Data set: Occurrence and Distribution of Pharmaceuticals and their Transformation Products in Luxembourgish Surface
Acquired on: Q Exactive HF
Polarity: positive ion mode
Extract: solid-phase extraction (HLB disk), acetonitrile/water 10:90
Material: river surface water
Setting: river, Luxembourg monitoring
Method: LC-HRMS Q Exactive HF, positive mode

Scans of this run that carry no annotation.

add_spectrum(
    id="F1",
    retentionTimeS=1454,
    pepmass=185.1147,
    mz=np.array([185.1153,139.0092,153.0252,157.0195,139.0426,143.9986,129.0183]),
    abundance=np.array([100,14,9,8,7,5,5])
)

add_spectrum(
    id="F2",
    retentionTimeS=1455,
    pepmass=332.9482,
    mz=np.array([332.9485,180.0633,150.9012,275.2475,154.9575,294.1579]),
    abundance=np.array([100,4,3,3,3,3])
)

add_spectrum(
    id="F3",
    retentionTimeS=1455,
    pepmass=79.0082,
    mz=np.array([63.9979,61.0108,62.0186]),
    abundance=np.array([100,35,9])
)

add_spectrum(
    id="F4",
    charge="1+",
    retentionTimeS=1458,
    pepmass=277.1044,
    mz=np.array([277.1036,208.1054,69.0700,80.0497,180.0632,96.0445,89.9182,163.9544,134.1194,133.9196]),
    abundance=np.array([100,40,28,27,23,21,14,13,13,13])
)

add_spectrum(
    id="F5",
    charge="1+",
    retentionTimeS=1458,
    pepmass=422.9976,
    mz=np.array([422.9984,240.9819,223.0159,242.9788,221.0190,287.0591,180.0631,90.9767,181.0666,210.0869,205.0049,73.9389,355.9126]),
    abundance=np.array([100,87,74,39,35,27,13,9,7,7,5,4,4])
)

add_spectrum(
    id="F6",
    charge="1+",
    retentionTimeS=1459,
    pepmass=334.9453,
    mz=np.array([178.9458,334.9453,81.0701,90.9769,303.0751,57.0140,323.9852,84.9026,119.1281,61.0617]),
    abundance=np.array([100,59,9,6,6,6,5,5,5,4])
)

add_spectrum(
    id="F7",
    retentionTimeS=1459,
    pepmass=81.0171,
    mz=np.array([81.0172,65.9937,63.0066,64.0145]),
    abundance=np.array([100,58,21,5])
)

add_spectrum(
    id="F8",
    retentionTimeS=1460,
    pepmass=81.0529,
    mz=np.array([65.9937,81.0529,63.0066,64.0145]),
    abundance=np.array([100,51,37,8])
)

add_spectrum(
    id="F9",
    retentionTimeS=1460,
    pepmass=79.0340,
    mz=np.array([63.9979,61.0108,62.0187]),
    abundance=np.array([100,34,8])
)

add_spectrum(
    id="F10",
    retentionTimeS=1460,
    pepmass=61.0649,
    mz=np.array([61.0650,61.0109,61.0843,61.0399]),
    abundance=np.array([100,65,48,4])
)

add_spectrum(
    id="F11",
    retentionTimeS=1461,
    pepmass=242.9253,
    mz=np.array([180.0633,197.0899]),
    abundance=np.array([100,30])
)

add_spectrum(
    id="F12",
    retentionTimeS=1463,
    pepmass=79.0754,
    mz=np.array([63.9979,61.0108,62.0186]),
    abundance=np.array([100,34,9])
)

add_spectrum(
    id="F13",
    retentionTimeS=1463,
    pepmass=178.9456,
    mz=np.array([165.0069,178.9459,148.9353,137.0119,155.0225,146.9962,151.0277,169.0381]),
    abundance=np.array([100,66,48,32,18,11,9,6])
)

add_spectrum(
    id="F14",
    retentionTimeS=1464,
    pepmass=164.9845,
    mz=np.array([119.0191,133.0347,137.0296,105.0034,101.0084,151.0453,86.9928]),
    abundance=np.array([100,33,31,12,11,10,6])
)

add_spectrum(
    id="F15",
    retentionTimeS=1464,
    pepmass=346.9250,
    mz=np.array([167.0319,203.0084,210.8935,185.0426,305.2187,245.0177,250.8919,326.1531,67.9975,125.1076,56.9843]),
    abundance=np.array([100,69,20,15,8,8,7,7,6,6,6])
)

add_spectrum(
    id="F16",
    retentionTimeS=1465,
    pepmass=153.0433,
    mz=np.array([106.9639,104.9483,120.9796,118.9639,122.9588,134.9588,136.9745,93.0217,107.0373,125.0392,124.9745,116.9482,88.9528]),
    abundance=np.array([100,67,50,22,17,11,8,7,7,7,7,7,6])
)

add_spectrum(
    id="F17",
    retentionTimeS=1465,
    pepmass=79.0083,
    mz=np.array([63.9979,61.0108,62.0186]),
    abundance=np.array([100,34,8])
)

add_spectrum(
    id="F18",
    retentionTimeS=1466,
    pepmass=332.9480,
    mz=np.array([332.9485,135.0030,236.9658,196.9180,271.9116,315.1366,257.8220,139.8404]),
    abundance=np.array([100,48,9,5,5,4,4,4])
)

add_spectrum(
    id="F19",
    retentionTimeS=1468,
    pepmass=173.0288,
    mz=np.array([159.0134,173.0291,144.9977,130.9820,156.9977,116.9664]),
    abundance=np.array([100,26,10,10,6,4])
)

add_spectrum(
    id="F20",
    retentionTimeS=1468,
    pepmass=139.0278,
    mz=np.array([121.0398,124.9365,95.0606,68.9972,106.9258,125.0391]),
    abundance=np.array([100,37,25,14,14,8])
)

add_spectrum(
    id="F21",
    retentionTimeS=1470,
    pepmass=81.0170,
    mz=np.array([81.0171,65.9937,63.0066,64.0144]),
    abundance=np.array([100,59,21,5])
)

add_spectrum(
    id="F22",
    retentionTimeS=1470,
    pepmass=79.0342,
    mz=np.array([63.9978,61.0108,62.0186]),
    abundance=np.array([100,34,8])
)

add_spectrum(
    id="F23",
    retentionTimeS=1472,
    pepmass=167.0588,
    mz=np.array([56.9650,70.9805,88.9911,152.9516,121.0168,84.9598,107.0016,102.9148,154.9672,134.9409,103.0065,139.0272,120.9254,135.0323]),
    abundance=np.array([100,77,50,39,33,26,19,17,13,12,10,9,9,8])
)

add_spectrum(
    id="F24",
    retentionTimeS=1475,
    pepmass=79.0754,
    mz=np.array([63.9979,61.0108,62.0186]),
    abundance=np.array([100,34,9])
)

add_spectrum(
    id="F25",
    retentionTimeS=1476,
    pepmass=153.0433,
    mz=np.array([106.9638,104.9482,120.9794,88.9527,118.9638,125.0390,122.9587,56.9650,134.9587,70.9805,124.9743,136.9744,93.0217,116.9482]),
    abundance=np.array([100,63,50,39,20,17,15,13,10,9,7,7,6,6])
)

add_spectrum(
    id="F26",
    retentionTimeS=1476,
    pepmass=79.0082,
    mz=np.array([63.9978,61.0108,62.0186]),
    abundance=np.array([100,34,8])
)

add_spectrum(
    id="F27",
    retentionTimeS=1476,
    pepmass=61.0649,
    mz=np.array([61.0650,61.0109,61.0843,61.0399]),
    abundance=np.array([100,61,25,4])
)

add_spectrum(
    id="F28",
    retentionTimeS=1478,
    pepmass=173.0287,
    mz=np.array([159.0133,173.0290,144.9977,130.9820,116.9663,156.9977]),
    abundance=np.array([100,26,10,9,6,5])
)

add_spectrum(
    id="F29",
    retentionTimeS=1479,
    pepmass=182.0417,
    mz=np.array([84.9598,85.9632,102.9704,134.9966,116.9861,135.9997,120.9811,117.9895,103.9739]),
    abundance=np.array([100,31,15,10,9,8,6,6,5])
)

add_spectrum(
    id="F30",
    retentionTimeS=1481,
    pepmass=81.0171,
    mz=np.array([81.0171,65.9937,63.0066,64.0144]),
    abundance=np.array([100,59,21,5])
)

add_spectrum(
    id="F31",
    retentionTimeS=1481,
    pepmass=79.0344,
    mz=np.array([63.9979,61.0108,62.0186]),
    abundance=np.array([100,34,9])
)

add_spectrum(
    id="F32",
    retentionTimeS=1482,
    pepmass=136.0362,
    mz=np.array([71.9520,82.8723,132.8974,62.0371]),
    abundance=np.array([100,5,4,4])
)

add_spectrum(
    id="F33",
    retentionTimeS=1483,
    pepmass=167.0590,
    mz=np.array([56.9651,70.9806,88.9911,84.9598,121.0170,152.9517,107.0017,102.9148,103.0067,154.9673,74.9755,134.9410,102.9705,135.0325]),
    abundance=np.array([100,87,48,34,22,19,16,9,8,7,6,5,5,4])
)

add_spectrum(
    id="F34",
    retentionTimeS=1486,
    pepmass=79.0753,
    mz=np.array([63.9978,61.0108,62.0186]),
    abundance=np.array([100,35,8])
)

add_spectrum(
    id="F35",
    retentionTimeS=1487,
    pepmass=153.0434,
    mz=np.array([106.9638,88.9527,104.9483,120.9795,125.0391,56.9650,70.9805,118.9639,122.9588,88.9911,134.9588,124.9743,116.9482,136.9744]),
    abundance=np.array([100,64,62,46,37,24,21,19,12,10,10,6,6,6])
)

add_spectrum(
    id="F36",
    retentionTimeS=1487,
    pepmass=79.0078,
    mz=np.array([63.9979,61.0108,62.0186]),
    abundance=np.array([100,35,8])
)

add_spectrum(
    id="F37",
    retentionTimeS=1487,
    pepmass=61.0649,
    mz=np.array([61.0650,61.0109,61.0843,61.0399]),
    abundance=np.array([100,38,16,3])
)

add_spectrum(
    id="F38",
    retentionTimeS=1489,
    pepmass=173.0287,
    mz=np.array([159.0134,173.0291,144.9977,130.9820,116.9663,156.9977]),
    abundance=np.array([100,27,10,9,6,6])
)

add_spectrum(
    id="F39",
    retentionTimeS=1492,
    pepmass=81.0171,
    mz=np.array([81.0171,65.9937,63.0066,64.0144]),
    abundance=np.array([100,60,22,5])
)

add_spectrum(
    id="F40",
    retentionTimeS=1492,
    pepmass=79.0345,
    mz=np.array([63.9979,61.0108,62.0187]),
    abundance=np.array([100,35,8])
)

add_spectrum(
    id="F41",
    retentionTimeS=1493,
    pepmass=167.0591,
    mz=np.array([56.9651,70.9806,84.9599,88.9911,121.0171,107.0017,152.9517,103.0068,102.9149,116.9861,102.9705,74.9755,154.9673,134.9967]),
    abundance=np.array([100,99,52,52,18,15,13,9,6,6,6,5,5,4])
)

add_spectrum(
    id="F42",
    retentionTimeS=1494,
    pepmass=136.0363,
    mz=np.array([71.9520]),
    abundance=np.array([100])
)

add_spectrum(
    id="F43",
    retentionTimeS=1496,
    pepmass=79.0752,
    mz=np.array([63.9979,61.0108,62.0186]),
    abundance=np.array([100,35,8])
)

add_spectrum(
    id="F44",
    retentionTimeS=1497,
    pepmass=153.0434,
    mz=np.array([106.9638,88.9527,125.0390,104.9482,120.9795,56.9650,70.9805,118.9639,88.9911,122.9588,134.9588,136.9745,111.0234,116.9482]),
    abundance=np.array([100,69,64,64,46,40,33,20,17,12,10,7,6,6])
)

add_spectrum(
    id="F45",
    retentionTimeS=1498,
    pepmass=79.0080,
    mz=np.array([63.9979,61.0108,62.0186]),
    abundance=np.array([100,34,8])
)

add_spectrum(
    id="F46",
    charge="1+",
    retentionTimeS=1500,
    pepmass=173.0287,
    mz=np.array([159.0133,173.0290,144.9976,130.9820,156.9977,116.9663]),
    abundance=np.array([100,28,11,9,6,5])
)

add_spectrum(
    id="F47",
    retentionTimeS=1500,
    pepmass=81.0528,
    mz=np.array([65.9937,63.0066,81.0527,64.0144]),
    abundance=np.array([100,36,32,8])
)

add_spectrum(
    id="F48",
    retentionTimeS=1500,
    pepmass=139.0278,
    mz=np.array([125.0391,121.0398,111.0234,74.9310,124.9367,69.0336,95.0606,93.0448,106.9260]),
    abundance=np.array([100,41,38,12,11,9,5,4,4])
)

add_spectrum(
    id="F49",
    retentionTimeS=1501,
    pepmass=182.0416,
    mz=np.array([84.9598,85.9632,102.9704,134.9966,116.9861,117.9893,120.9810,103.9738,136.0000]),
    abundance=np.array([100,34,16,10,9,6,6,6,6])
)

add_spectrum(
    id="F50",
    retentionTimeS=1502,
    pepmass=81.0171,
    mz=np.array([81.0171,65.9937,63.0066,64.0144]),
    abundance=np.array([100,58,21,5])
)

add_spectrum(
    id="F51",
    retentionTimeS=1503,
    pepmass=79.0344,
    mz=np.array([63.9979,61.0108,62.0186]),
    abundance=np.array([100,34,9])
)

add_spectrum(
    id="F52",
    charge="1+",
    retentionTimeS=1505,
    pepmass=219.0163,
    mz=np.array([159.0133,144.9976,173.0290,219.0167,130.9819]),
    abundance=np.array([100,27,26,13,7])
)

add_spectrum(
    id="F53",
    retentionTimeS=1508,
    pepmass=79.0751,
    mz=np.array([63.9979,61.0108,62.0186]),
    abundance=np.array([100,34,8])
)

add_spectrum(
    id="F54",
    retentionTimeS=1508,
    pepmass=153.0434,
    mz=np.array([106.9639,104.9483,125.0390,88.9527,70.9805,56.9650,120.9795,118.9639,88.9911,134.9588,122.9588,104.9635,111.0234,116.9482]),
    abundance=np.array([100,70,66,50,48,47,39,20,20,10,10,10,8,7])
)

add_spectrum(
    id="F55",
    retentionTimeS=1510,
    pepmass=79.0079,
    mz=np.array([63.9979,61.0108,62.0187]),
    abundance=np.array([100,34,8])
)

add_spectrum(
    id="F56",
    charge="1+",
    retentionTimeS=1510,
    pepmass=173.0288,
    mz=np.array([159.0132,173.0289,144.9975,130.9819,156.9977,116.9662]),
    abundance=np.array([100,23,10,10,6,5])
)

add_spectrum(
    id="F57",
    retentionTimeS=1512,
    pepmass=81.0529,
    mz=np.array([65.9937,63.0066,81.0527,64.0144]),
    abundance=np.array([100,36,19,9])
)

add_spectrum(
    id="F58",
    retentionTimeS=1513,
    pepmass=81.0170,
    mz=np.array([81.0171,65.9937,63.0066,64.0144]),
    abundance=np.array([100,59,22,5])
)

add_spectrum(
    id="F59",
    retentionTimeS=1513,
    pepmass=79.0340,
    mz=np.array([63.9979,61.0108,62.0187]),
    abundance=np.array([100,33,9])
)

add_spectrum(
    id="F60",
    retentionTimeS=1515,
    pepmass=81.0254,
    mz=np.array([65.9937,63.0066,64.0144]),
    abundance=np.array([100,36,8])
)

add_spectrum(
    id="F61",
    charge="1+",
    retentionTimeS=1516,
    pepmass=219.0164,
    mz=np.array([159.0133,144.9977,173.0290,219.0167,130.9820]),
    abundance=np.array([100,28,26,13,8])
)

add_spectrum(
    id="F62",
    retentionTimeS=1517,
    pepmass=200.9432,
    mz=np.array([186.9280,168.9174,200.9437,171.9045,159.0133]),
    abundance=np.array([100,39,34,6,4])
)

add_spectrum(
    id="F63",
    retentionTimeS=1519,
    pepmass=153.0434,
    mz=np.array([106.9638,104.9483,120.9795,56.9650,125.0390,88.9527,70.9805,104.9634,118.9639,88.9911,122.9588,84.9598,134.9588,122.9740]),
    abundance=np.array([100,65,50,43,43,29,25,22,20,18,17,12,10,10])
)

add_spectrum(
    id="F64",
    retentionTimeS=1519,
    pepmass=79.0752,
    mz=np.array([63.9978,61.0108,62.0186]),
    abundance=np.array([100,34,8])
)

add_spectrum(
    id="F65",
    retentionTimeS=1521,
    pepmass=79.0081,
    mz=np.array([63.9979,61.0108,62.0187]),
    abundance=np.array([100,34,8])
)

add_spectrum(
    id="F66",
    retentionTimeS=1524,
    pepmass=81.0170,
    mz=np.array([81.0171,65.9937,63.0066,64.0144]),
    abundance=np.array([100,59,21,5])
)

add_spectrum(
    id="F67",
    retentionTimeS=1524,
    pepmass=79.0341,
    mz=np.array([63.9979,61.0108,62.0187]),
    abundance=np.array([100,34,8])
)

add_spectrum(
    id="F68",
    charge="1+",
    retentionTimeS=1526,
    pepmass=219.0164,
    mz=np.array([159.0132,144.9976,173.0289,219.0166,130.9819]),
    abundance=np.array([100,27,21,12,8])
)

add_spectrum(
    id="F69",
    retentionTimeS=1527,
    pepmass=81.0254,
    mz=np.array([65.9936,63.0066,64.0144]),
    abundance=np.array([100,36,8])
)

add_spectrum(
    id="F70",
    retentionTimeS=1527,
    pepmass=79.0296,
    mz=np.array([63.9978,61.0108,62.0186]),
    abundance=np.array([100,34,8])
)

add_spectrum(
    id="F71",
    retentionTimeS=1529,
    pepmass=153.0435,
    mz=np.array([106.9639,104.9483,120.9795,56.9650,84.9598,125.0390,104.9635,88.9527,118.9639,122.9588,70.9805,134.9589,88.9911,122.9741]),
    abundance=np.array([100,62,42,25,23,23,23,19,18,16,15,10,10,10])
)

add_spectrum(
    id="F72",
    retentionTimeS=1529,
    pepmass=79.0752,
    mz=np.array([63.9978,61.0108,62.0186]),
    abundance=np.array([100,34,8])
)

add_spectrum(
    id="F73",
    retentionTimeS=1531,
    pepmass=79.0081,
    mz=np.array([63.9979,61.0108,62.0186]),
    abundance=np.array([100,34,9])
)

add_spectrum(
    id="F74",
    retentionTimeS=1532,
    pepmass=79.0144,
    mz=np.array([63.9978,61.0108,62.0186]),
    abundance=np.array([100,34,8])
)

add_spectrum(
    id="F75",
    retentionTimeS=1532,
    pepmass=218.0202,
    mz=np.array([158.0171,144.0014,172.0327,218.0205,129.9859,157.0179]),
    abundance=np.array([100,27,18,12,7,4])
)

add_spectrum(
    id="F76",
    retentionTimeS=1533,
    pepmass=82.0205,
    mz=np.array([82.0205,65.9937,66.9971,64.0100,65.0178]),
    abundance=np.array([100,32,26,19,4])
)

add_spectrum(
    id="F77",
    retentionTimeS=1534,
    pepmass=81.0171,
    mz=np.array([81.0171,65.9937,63.0066,64.0144]),
    abundance=np.array([100,60,21,5])
)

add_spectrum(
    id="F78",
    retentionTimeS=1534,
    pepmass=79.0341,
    mz=np.array([63.9979,61.0108,62.0186]),
    abundance=np.array([100,34,8])
)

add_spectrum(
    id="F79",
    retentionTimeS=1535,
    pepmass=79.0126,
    mz=np.array([63.9979,61.0108,62.0186]),
    abundance=np.array([100,34,8])
)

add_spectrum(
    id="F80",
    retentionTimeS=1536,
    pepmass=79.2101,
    mz=np.array([63.9979,61.0108,62.0186]),
    abundance=np.array([100,34,8])
)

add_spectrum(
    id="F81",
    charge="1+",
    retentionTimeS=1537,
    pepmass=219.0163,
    mz=np.array([159.0132,144.9976,173.0289,219.0165,130.9819]),
    abundance=np.array([100,28,15,12,7])
)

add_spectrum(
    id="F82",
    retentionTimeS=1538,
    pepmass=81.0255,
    mz=np.array([65.9937,63.0066,64.0144]),
    abundance=np.array([100,36,8])
)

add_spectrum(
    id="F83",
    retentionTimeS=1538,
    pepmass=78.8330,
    mz=np.array([63.9979,61.0108,62.0187]),
    abundance=np.array([100,34,8])
)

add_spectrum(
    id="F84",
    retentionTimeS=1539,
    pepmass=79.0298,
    mz=np.array([63.9979,61.0108,62.0187]),
    abundance=np.array([100,33,8])
)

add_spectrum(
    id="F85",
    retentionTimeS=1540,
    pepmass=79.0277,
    mz=np.array([63.9979,61.0108,62.0187]),
    abundance=np.array([100,34,8])
)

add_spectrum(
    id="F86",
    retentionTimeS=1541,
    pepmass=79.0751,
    mz=np.array([63.9979,61.0108,62.0187]),
    abundance=np.array([100,34,8])
)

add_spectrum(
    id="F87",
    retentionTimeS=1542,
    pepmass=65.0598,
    mz=np.array([56.4146]),
    abundance=np.array([100])
)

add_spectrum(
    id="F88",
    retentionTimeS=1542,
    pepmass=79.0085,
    mz=np.array([63.9979,61.0108,62.0187]),
    abundance=np.array([100,34,9])
)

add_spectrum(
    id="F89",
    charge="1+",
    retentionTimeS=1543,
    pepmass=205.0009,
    mz=np.array([190.9854,144.9977,130.9821,159.0134,205.0012,61.0109,176.9698,116.9667,191.0535]),
    abundance=np.array([100,64,37,29,23,17,14,6,4])
)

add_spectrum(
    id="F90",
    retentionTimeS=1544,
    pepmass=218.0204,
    mz=np.array([158.0171,144.0014,172.0327,218.0204,129.9858]),
    abundance=np.array([100,29,16,13,7])
)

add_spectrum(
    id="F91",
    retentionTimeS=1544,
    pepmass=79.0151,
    mz=np.array([63.9979,61.0108,62.0187]),
    abundance=np.array([100,33,9])
)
